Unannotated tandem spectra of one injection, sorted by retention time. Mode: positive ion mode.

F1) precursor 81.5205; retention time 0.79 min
79.0925  12%
79.0200  100%
75.0107  52%

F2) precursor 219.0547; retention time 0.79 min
215.0296  73%
209.1531  70%
209.0726  52%
206.0536  59%
205.0075  74%
204.0578  64%
200.0420  59%
195.0414  62%
191.0596  54%
190.0825  75%
187.0451  71%
186.0554  78%
183.0654  61%
176.9226  60%
167.0726  52%
161.0300  63%
154.0679  62%
133.0980  62%
129.0238  100%
113.9625  57%
111.0817  62%
105.0329  55%

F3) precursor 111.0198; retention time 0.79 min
109.0189  64%
99.9489  24%
99.0308  100%
97.0294  88%
95.0124  88%
94.0343  64%
87.0045  80%
79.0166  56%

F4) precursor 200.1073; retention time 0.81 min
200.1071  100%
190.0496  12%
188.0427  8%
181.0922  8%
181.0080  8%
178.0511  10%
177.9794  8%
173.0278  10%
168.0610  14%
165.0870  15%
165.0333  11%
161.0452  8%
159.0707  8%
155.0704  8%
154.9205  12%
142.9750  8%
127.0778  10%
115.0775  9%
112.0877  9%
109.0377  9%
107.0495  11%
97.1052  8%

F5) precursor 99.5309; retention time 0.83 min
96.6199  49%
96.5418  63%
90.5286  100%
79.5192  69%

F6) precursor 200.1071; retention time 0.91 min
200.1075  100%
188.0677  18%
183.0279  16%
182.1199  17%
182.0474  17%
180.0758  18%
176.9360  19%
171.0451  16%
168.0327  18%
159.9672  20%
155.0726  17%
155.0128  26%
154.0803  15%
142.1015  17%
137.0912  15%
121.9642  17%
120.0157  16%
119.0072  18%
115.9772  16%
109.0626  16%
105.0330  16%
99.0546  15%

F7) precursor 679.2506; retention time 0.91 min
523.2346  7%
515.5408  8%
469.0364  7%
456.1105  7%
394.9940  7%
382.9408  6%
374.0331  7%
370.4542  9%
367.1389  8%
366.1389  38%
365.1379  100%
351.7915  7%
349.0671  7%
346.0574  9%
338.1022  15%
337.2086  7%
337.1037  74%
334.0362  7%
310.9607  8%
294.1073  6%
183.0440  6%
137.0632  8%

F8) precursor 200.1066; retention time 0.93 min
200.1072  100%
196.0243  16%
190.0303  14%
189.0367  12%
187.0139  17%
181.0819  14%
172.0379  13%
169.0202  12%
165.0898  12%
158.0016  14%
156.0161  12%
153.9617  13%
153.0921  17%
115.9813  11%
111.0418  14%
110.0760  10%
109.0667  12%
107.0495  12%
105.0309  13%
93.0570  13%
91.0548  16%
82.0297  15%

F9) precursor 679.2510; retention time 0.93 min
560.9175  9%
527.5040  10%
500.1904  9%
499.2437  11%
474.0660  10%
457.5463  11%
451.1767  10%
451.0923  9%
448.2380  9%
421.5074  9%
366.1353  29%
365.1332  100%
365.0436  9%
355.0691  9%
351.9515  9%
338.1057  16%
337.6575  9%
337.1682  9%
337.1017  49%
238.0534  9%
214.0202  9%
163.0699  10%

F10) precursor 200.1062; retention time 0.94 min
200.1076  100%
183.0986  10%
181.0828  10%
181.0133  10%
177.9767  10%
167.0712  11%
165.0910  16%
158.0067  12%
157.0808  9%
155.0152  14%
153.0937  12%
140.1152  11%
139.9646  9%
138.0588  14%
137.0608  11%
135.0802  10%
135.0455  10%
117.0673  9%
113.0601  11%
107.0467  21%
97.0582  10%
97.0190  9%

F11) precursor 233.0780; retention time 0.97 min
233.0809  100%
215.1387  21%
215.0951  19%
212.0731  18%
205.0360  22%
199.0939  23%
193.0959  20%
187.0248  19%
173.1010  21%
167.0675  20%
161.0351  26%
154.0728  27%
144.1064  21%
129.0171  20%
126.0131  22%
119.0505  19%
107.9587  20%
107.0434  20%
105.0329  36%
87.0458  33%
86.0945  19%
81.0423  18%

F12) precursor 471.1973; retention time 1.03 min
462.6637  14%
453.3074  13%
338.1041  53%
337.1033  100%
324.8375  12%
322.0985  12%
297.1013  12%
276.9847  12%
273.0184  12%
268.1227  12%
261.1069  17%
253.0780  11%
249.1492  12%
247.0885  12%
235.0474  12%
234.1019  12%
233.0794  12%
223.1139  14%
216.0873  11%
189.0394  11%
172.0952  11%
163.0800  12%

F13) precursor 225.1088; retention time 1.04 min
225.1119  100%
207.1537  47%
206.0335  52%
204.0975  49%
203.0932  52%
200.1066  52%
192.1272  46%
191.1474  48%
183.9865  57%
181.0506  47%
167.0777  58%
163.0394  51%
150.0691  59%
144.0251  50%
141.0580  61%
137.1329  46%
135.0408  62%
128.0252  68%
127.0784  68%
122.9475  52%
107.0536  52%
105.0322  73%

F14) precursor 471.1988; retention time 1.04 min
366.1003  16%
340.0949  16%
339.1006  18%
339.0435  16%
338.1095  31%
337.1011  100%
314.1413  19%
303.0734  16%
293.1292  18%
289.0959  16%
276.0723  16%
269.1460  18%
268.1586  23%
267.1632  18%
262.1049  16%
262.0598  16%
261.1498  17%
241.0597  20%
227.1412  17%
169.0495  22%
159.0028  17%
157.0858  15%

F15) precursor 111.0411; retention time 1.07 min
111.0398  79%
109.0314  53%
97.9888  47%
97.0274  100%
96.0072  66%
88.0253  78%
88.0088  64%
87.0050  64%
83.0484  67%
79.0730  17%
79.0606  7%
79.0164  38%
77.9965  49%

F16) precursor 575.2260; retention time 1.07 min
557.5135  33%
529.2544  32%
461.0659  38%
443.2011  30%
439.0671  35%
421.0657  36%
416.9968  33%
404.1261  34%
386.0749  30%
379.1371  35%
365.1446  100%
337.1051  96%
334.0940  36%
301.1590  35%
262.1158  55%
259.0624  36%
253.0338  30%
249.0458  31%
232.0456  34%
191.1420  36%
175.0842  30%
143.1104  31%

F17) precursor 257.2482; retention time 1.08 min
257.2443  100%
246.0523  25%
241.1155  25%
240.9643  22%
239.1484  56%
239.1243  40%
238.0474  23%
236.1307  24%
217.1732  25%
217.1263  22%
213.0210  21%
206.0708  31%
195.0985  21%
193.0821  25%
189.0779  23%
177.0655  28%
175.1132  21%
167.0732  24%
164.0936  33%
155.0690  27%
137.0562  22%
105.0321  22%

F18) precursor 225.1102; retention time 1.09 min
225.1131  100%
216.0320  83%
215.0892  69%
214.0636  73%
209.1590  62%
207.1352  60%
206.0137  53%
205.0588  57%
200.9908  58%
197.0740  63%
194.0364  64%
183.0278  67%
181.0909  59%
180.0943  55%
180.0437  81%
169.0385  66%
167.0650  56%
164.0820  86%
147.0618  49%
141.9617  76%
109.1020  69%
91.0147  54%

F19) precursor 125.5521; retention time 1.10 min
122.0213  45%
120.9803  55%
115.9472  4%
114.0666  46%
113.9732  22%
111.0022  55%
110.0386  38%
109.0688  52%
108.0848  60%
108.0434  50%
107.0867  45%
107.0291  46%
106.9900  37%
97.0602  23%
97.0328  100%
90.0235  54%
88.0219  42%
84.9609  82%

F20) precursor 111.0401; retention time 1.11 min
99.9232  8%
98.0204  60%
97.0289  59%
96.9995  45%
92.0495  50%
90.0046  50%
89.8802  58%
88.0217  100%
83.0521  44%
79.0170  65%
77.9965  20%

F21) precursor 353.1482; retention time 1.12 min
335.2000  28%
333.1610  25%
307.1404  47%
294.0834  27%
264.0627  29%
259.1043  31%
256.9199  25%
239.0393  28%
227.0815  30%
224.0924  30%
219.0545  100%
208.0735  29%
206.0880  29%
197.0837  40%
193.0822  29%
191.0609  27%
189.0451  29%
188.9768  31%
173.0462  49%
155.0047  32%
153.9939  29%
147.0354  32%

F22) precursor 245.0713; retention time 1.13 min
245.0676  100%
236.0363  58%
235.0721  54%
219.0554  50%
216.0281  63%
204.9307  57%
204.0607  50%
199.0663  47%
199.0254  48%
182.0608  47%
181.0562  58%
180.0954  67%
179.0633  62%
171.0667  59%
169.0160  52%
166.0694  49%
160.9897  55%
151.0719  47%
141.0511  70%
141.0181  65%
105.0330  55%
101.0632  47%

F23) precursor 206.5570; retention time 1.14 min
204.0579  61%
203.1048  100%
203.0311  66%
201.9814  60%
195.0430  60%
191.0610  74%
189.0806  66%
185.0237  53%
183.0440  60%
179.0127  72%
176.9862  60%
175.0816  56%
171.1084  67%
159.0281  52%
149.1063  81%
146.0597  78%
139.0324  58%
137.0143  57%
133.0682  77%
126.0422  62%
110.0719  51%
105.0337  68%

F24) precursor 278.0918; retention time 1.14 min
264.9777  52%
262.0987  57%
261.1565  43%
253.0182  38%
244.1474  49%
238.0413  43%
237.0662  66%
220.0481  43%
219.0511  100%
218.0413  49%
210.0657  49%
208.0993  45%
200.0843  38%
195.0236  40%
193.1180  46%
191.0553  92%
187.0086  50%
169.0367  39%
154.0531  43%
135.1010  49%
131.0485  40%
107.0866  38%

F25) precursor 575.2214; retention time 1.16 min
507.1025  36%
493.2123  39%
459.1006  42%
418.0780  36%
412.9958  35%
365.1371  96%
337.1027  100%
337.0591  39%
333.1067  37%
303.9572  38%
287.0783  43%
285.1077  44%
278.9808  43%
272.8547  35%
267.1020  38%
261.1316  42%
253.1006  47%
237.0486  49%
191.1010  35%
172.0930  45%
148.1005  61%
98.0224  45%

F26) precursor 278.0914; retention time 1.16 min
276.1917  37%
259.1208  40%
251.0917  42%
246.0525  85%
243.0460  43%
237.0641  100%
219.0563  53%
213.0589  44%
206.0881  48%
202.0663  42%
199.0733  46%
191.0515  43%
183.0703  42%
182.0797  41%
180.1799  38%
177.0286  39%
173.0541  39%
151.1526  40%
151.0329  42%
149.0262  43%
136.9492  39%
131.9788  53%

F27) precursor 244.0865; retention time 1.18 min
244.0853  100%
217.0696  94%
215.0327  96%
207.1369  57%
207.0969  51%
204.9252  58%
199.0641  46%
198.0144  57%
195.9884  46%
191.1478  44%
191.0488  45%
188.0733  69%
183.1060  43%
181.0508  46%
176.0829  58%
172.0930  44%
166.1285  43%
153.0579  57%
147.0403  57%
140.0416  64%
137.0517  44%
81.0352  64%

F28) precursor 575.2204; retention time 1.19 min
557.2094  37%
530.6420  22%
484.5568  25%
438.9928  23%
409.0538  25%
366.1373  38%
365.1427  100%
339.1137  33%
337.1064  64%
318.0194  22%
300.0427  22%
278.0783  25%
276.0762  22%
262.1118  27%
261.1664  26%
261.1121  22%
253.0437  29%
248.0588  28%
223.0313  29%
205.0961  23%
188.1688  24%
163.0702  26%

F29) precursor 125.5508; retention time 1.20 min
107.0854  100%
105.0166  40%
102.9931  46%
100.9912  9%
97.9888  23%
97.0640  30%
97.0308  35%
84.9587  56%
83.0684  32%

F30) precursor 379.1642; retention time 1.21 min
307.1611  87%
297.0947  66%
291.1075  78%
289.0926  69%
263.0715  67%
247.0012  63%
246.0772  65%
242.0734  78%
237.0636  77%
219.0546  100%
207.0279  68%
197.0779  67%
191.0618  64%
183.1057  68%
183.0116  63%
181.0855  77%
179.0220  64%
139.0909  67%
133.0842  67%
121.0655  86%
109.0293  76%
105.0309  74%

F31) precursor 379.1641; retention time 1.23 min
361.1867  30%
340.9461  26%
333.1587  30%
299.1192  32%
296.0536  29%
288.0859  36%
283.0731  48%
262.1113  28%
249.0269  25%
239.0882  26%
237.0696  34%
222.0669  45%
219.0542  100%
201.0639  25%
191.0548  50%
183.0976  26%
181.0800  25%
174.0648  31%
151.0986  29%
149.0581  28%
97.9238  29%
93.0439  36%

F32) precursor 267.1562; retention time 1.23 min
258.0630  67%
249.0676  57%
233.1583  55%
212.0672  66%
209.1214  51%
207.8869  64%
202.0999  58%
199.1683  53%
197.0097  54%
186.1068  52%
182.0579  53%
181.0052  58%
170.0902  49%
167.0931  80%
163.0571  73%
153.0453  83%
135.1026  100%
132.0951  56%
125.0996  58%
121.0633  59%
115.1072  51%
111.1193  61%

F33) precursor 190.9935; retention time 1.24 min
180.0730  12%
173.0807  11%
169.0263  14%
169.0004  10%
168.0378  23%
167.9787  100%
158.0167  10%
155.0710  12%
154.9688  11%
152.0779  10%
151.0369  10%
149.9673  11%
149.9474  11%
144.9621  11%
137.0561  10%
130.0844  24%
127.9533  10%
125.9831  17%
122.0256  15%
116.9687  9%
113.0581  9%
107.0907  9%

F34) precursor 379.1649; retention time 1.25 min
377.3276  31%
377.1770  29%
355.2004  33%
333.1707  50%
315.1465  40%
310.9850  31%
309.0526  33%
301.1005  30%
280.0674  37%
279.1299  30%
275.0229  32%
238.9469  33%
219.0818  29%
219.0529  100%
199.0759  43%
192.0750  29%
191.0590  33%
173.0461  30%
169.0470  30%
160.9947  38%
147.0281  31%
105.0346  29%

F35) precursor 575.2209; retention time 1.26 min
397.1281  20%
388.1483  20%
385.1497  21%
375.3452  24%
375.1141  22%
365.1322  34%
338.1547  22%
337.1048  100%
334.1013  28%
303.0805  27%
299.0685  24%
283.0265  24%
266.9555  23%
265.1387  20%
220.0363  22%
206.0536  27%
201.1064  21%
186.1151  26%
172.1006  25%
163.0776  20%
149.0649  19%
133.0934  25%

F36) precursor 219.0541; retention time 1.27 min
219.0547  100%
217.1087  42%
209.1532  47%
209.0727  80%
208.0993  52%
208.0534  43%
206.0765  46%
194.9447  48%
191.0591  55%
188.0186  42%
187.0412  69%
154.0778  44%
150.0692  64%
148.0230  58%
147.0426  42%
141.0889  45%
125.9819  43%
117.0351  45%
117.0050  42%
115.0220  54%
105.0321  91%
91.0583  45%

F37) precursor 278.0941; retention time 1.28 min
260.1518  32%
255.9710  29%
247.1138  32%
239.0638  32%
236.1493  35%
234.0763  32%
221.0596  38%
221.0249  31%
219.0515  100%
211.0812  31%
209.0787  37%
205.0845  32%
202.0464  32%
199.1208  33%
191.0609  33%
173.0540  36%
171.0329  32%
149.0237  55%
145.1010  31%
123.0446  34%
122.1157  29%
115.0092  61%

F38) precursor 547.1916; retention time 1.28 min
526.9839  28%
518.9998  31%
415.0870  27%
414.2449  38%
403.1198  31%
396.1050  28%
392.0753  37%
365.0781  32%
358.0389  28%
341.3247  41%
338.0817  28%
337.1038  100%
336.1105  30%
317.1086  26%
315.0655  26%
289.9926  26%
232.0972  31%
216.0612  33%
198.0477  27%
160.9897  31%
138.0636  32%
97.0602  38%

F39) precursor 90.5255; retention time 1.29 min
90.5260  28%
88.0238  88%
80.4278  11%
80.0307  13%
79.0190  100%
76.5129  29%

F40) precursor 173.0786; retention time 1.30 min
173.0789  100%
161.0856  50%
155.1054  73%
154.0736  61%
153.0590  47%
151.0548  52%
150.0137  70%
144.1375  56%
137.0586  93%
136.0548  46%
134.0608  44%
131.0394  44%
127.0756  45%
125.9953  49%
116.9599  46%
116.0028  56%
114.0914  95%
112.9947  46%
111.0440  44%
109.1000  52%
107.0928  72%
81.0728  49%

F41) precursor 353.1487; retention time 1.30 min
351.1354  67%
337.1064  59%
308.1342  53%
306.1655  58%
272.1030  70%
264.1143  67%
246.9920  58%
237.0664  98%
236.9168  52%
234.9319  60%
220.0577  53%
219.8830  59%
219.0570  100%
213.0994  52%
206.0680  66%
205.0532  52%
183.0988  96%
177.1132  58%
177.0497  54%
170.0619  52%
157.0869  60%
152.1319  60%

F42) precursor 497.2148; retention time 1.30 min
394.0896  14%
389.0616  12%
367.1285  12%
365.1339  64%
339.1117  14%
338.1053  38%
337.1030  100%
312.6598  12%
288.0357  12%
285.0158  14%
269.1332  12%
254.1199  14%
254.0597  12%
243.1078  16%
226.0341  15%
183.1031  15%
181.8650  17%
175.0527  13%
172.8840  12%
127.0464  14%
126.9568  15%
120.0679  16%

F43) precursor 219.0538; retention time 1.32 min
219.0537  100%
205.0560  34%
204.0522  33%
203.1217  39%
196.0522  31%
195.1402  32%
191.0577  46%
190.0798  30%
188.0895  32%
185.1126  43%
185.0237  31%
180.0570  40%
177.0153  35%
171.0325  34%
168.0352  33%
165.0414  36%
160.9906  30%
159.0682  37%
157.0510  31%
105.0331  34%
85.9783  47%
82.9760  32%

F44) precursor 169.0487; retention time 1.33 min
169.0478  100%
158.0467  49%
153.0922  39%
149.9694  27%
148.0400  28%
146.9847  27%
146.0365  72%
144.9607  27%
143.9991  28%
141.0943  29%
141.0511  26%
139.9811  27%
138.0425  38%
132.9879  37%
131.9491  31%
128.0276  27%
124.0502  34%
107.9566  31%
106.9653  34%
105.0696  29%
101.0572  33%
97.0817  29%

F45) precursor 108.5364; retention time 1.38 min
98.0129  100%
97.0268  46%
88.0144  64%
87.0045  70%
84.9599  42%

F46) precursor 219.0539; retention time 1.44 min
219.0534  85%
209.0697  100%
208.0502  49%
202.1224  51%
195.0466  67%
191.0604  74%
183.1351  48%
183.0973  56%
178.9965  52%
177.9349  51%
167.1110  56%
167.0905  48%
161.0753  63%
149.1352  49%
142.0989  58%
130.0873  53%
127.1112  53%
118.0156  49%
106.0357  49%
105.0339  63%
97.0307  64%
86.0981  53%

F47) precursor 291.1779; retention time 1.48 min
159.0875  4%
158.0856  14%
157.0835  100%
139.0435  9%
123.0423  5%

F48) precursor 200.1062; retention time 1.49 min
200.1067  100%
188.0704  8%
181.0855  22%
181.0471  9%
171.0641  10%
166.0592  9%
165.0921  12%
158.0392  8%
158.0008  10%
153.0947  8%
141.0629  8%
139.0535  10%
126.9635  9%
123.0866  8%
109.1062  8%
107.0846  8%
102.0068  8%
95.0531  7%
93.0671  8%
92.0552  8%
91.0545  7%
75.9158  9%

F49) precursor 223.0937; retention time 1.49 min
223.0931  100%
215.0600  20%
205.0838  24%
204.0948  29%
198.1317  22%
197.0753  24%
195.0125  25%
193.0738  24%
191.0514  21%
182.9959  28%
182.9819  26%
181.1311  19%
179.0899  19%
177.0417  22%
176.0616  21%
172.1033  22%
165.0283  20%
136.1128  24%
135.0387  21%
125.0931  19%
114.1006  26%
88.0760  26%

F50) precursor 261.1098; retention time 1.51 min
246.1086  59%
245.0721  54%
225.1323  62%
220.0600  52%
202.0719  58%
196.1052  52%
193.0601  100%
192.0919  68%
191.0652  52%
185.0427  51%
183.1140  50%
180.0949  71%
178.0541  59%
162.9279  73%
158.9930  51%
158.0793  54%
154.0735  79%
148.1320  53%
115.1031  71%
111.0399  56%
105.0738  73%
90.9465  56%

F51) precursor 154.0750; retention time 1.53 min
154.0771  100%
151.0377  18%
143.0368  24%
139.9882  22%
137.0516  18%
137.0244  20%
136.1041  37%
136.0479  21%
134.9902  21%
134.0585  19%
131.0235  23%
129.0871  24%
127.0532  25%
114.0448  54%
113.9902  21%
113.9647  23%
109.0709  18%
109.0232  18%
105.0371  19%
96.0287  21%
95.0852  25%
83.0485  27%

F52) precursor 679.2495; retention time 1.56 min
629.0862  8%
522.5842  7%
508.1503  7%
492.0778  6%
487.0058  7%
473.0668  8%
441.0943  7%
379.9275  8%
376.0350  6%
370.1135  7%
367.1427  8%
366.1409  18%
365.1365  100%
349.0730  8%
344.1256  8%
338.1085  6%
338.0524  7%
337.1057  27%
297.0023  8%
294.0629  6%
220.0422  6%
199.0422  7%

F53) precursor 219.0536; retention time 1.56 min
219.0502  100%
215.0279  51%
209.0411  39%
203.0452  36%
200.0364  44%
198.0589  52%
191.0535  69%
183.1016  79%
167.0817  41%
160.9907  39%
158.0792  41%
157.0435  37%
155.0368  42%
154.0744  52%
151.0499  40%
149.0965  38%
147.0338  49%
141.1267  39%
141.0903  41%
139.0418  48%
97.0680  42%
93.0402  39%

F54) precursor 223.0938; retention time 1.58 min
223.0960  100%
219.1496  35%
211.0611  33%
204.9991  31%
193.0683  31%
183.0736  41%
180.0704  45%
176.9333  44%
174.0415  35%
167.0316  32%
165.0717  37%
159.9647  29%
155.0691  33%
154.1075  37%
149.0529  37%
147.0522  42%
134.9948  42%
114.0433  37%
97.9889  33%
95.0861  29%
93.0728  34%
90.0518  36%

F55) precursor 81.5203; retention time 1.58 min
79.0179  100%

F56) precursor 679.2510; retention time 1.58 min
586.4889  10%
527.6826  8%
516.1639  9%
467.3510  9%
465.0966  8%
446.0775  11%
417.1515  8%
397.0157  10%
395.4169  10%
385.0446  8%
371.1279  8%
369.1179  10%
366.1371  31%
365.1837  9%
365.1345  100%
363.1357  9%
362.1287  8%
338.1081  8%
337.1044  31%
321.0472  10%
263.7203  9%
181.0589  9%

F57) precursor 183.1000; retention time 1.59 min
183.1003  100%
181.0508  3%
168.0378  3%
167.1061  3%
165.0910  15%
165.0535  5%
159.9680  9%
159.0381  4%
154.0778  4%
150.0412  3%
143.9956  4%
142.9651  4%
141.9603  10%
137.0974  6%
136.9538  3%
133.0327  4%
125.0606  9%
124.0900  4%
97.9692  8%
97.0758  3%
95.0818  3%
92.9693  4%

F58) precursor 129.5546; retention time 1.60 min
127.1428  9%
127.0476  62%
118.0430  81%
117.0330  48%
116.0392  61%
113.0653  59%
111.0838  40%
111.0461  60%
109.0433  100%
107.0558  18%
101.0592  28%
100.0563  46%
100.0354  57%
89.0265  44%
82.0261  62%

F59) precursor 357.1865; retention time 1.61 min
355.2778  34%
327.1137  21%
321.0898  25%
319.0688  22%
317.1794  26%
315.0375  22%
291.1008  21%
281.0366  23%
265.1201  26%
259.0754  24%
247.2373  21%
239.0515  27%
237.0637  28%
236.9811  21%
225.1127  43%
197.0845  23%
183.1354  34%
183.0950  48%
168.9876  25%
163.0759  46%
157.0840  100%
105.0324  23%

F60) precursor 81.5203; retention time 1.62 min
79.5192  58%
79.0185  100%

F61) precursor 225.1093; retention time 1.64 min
225.1105  100%
215.1212  24%
215.0717  20%
213.0355  22%
208.0993  23%
208.0534  24%
207.1176  20%
192.1880  22%
192.0585  28%
184.9642  21%
184.0783  30%
183.1095  24%
179.0647  25%
169.0444  24%
167.0830  21%
158.0917  22%
145.1106  23%
143.1105  21%
141.9616  21%
127.1136  20%
125.0620  25%
123.0490  26%

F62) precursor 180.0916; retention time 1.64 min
171.0878  100%
170.0878  47%
170.0619  39%
169.0832  37%
168.0868  35%
168.0352  60%
162.0839  44%
159.0724  51%
159.0030  34%
157.9732  85%
154.9923  33%
152.0660  40%
151.0059  43%
150.9058  51%
144.0635  35%
141.0251  33%
137.0119  46%
134.9832  32%
133.0063  46%
125.0964  53%
85.0663  44%
85.0315  48%

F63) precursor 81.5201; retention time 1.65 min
79.0173  100%

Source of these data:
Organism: Homo sapiens
Mass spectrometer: maXis (Bruker Daltonics maXis series)
Preparation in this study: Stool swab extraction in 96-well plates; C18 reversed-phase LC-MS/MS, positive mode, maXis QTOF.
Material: human stool
Study: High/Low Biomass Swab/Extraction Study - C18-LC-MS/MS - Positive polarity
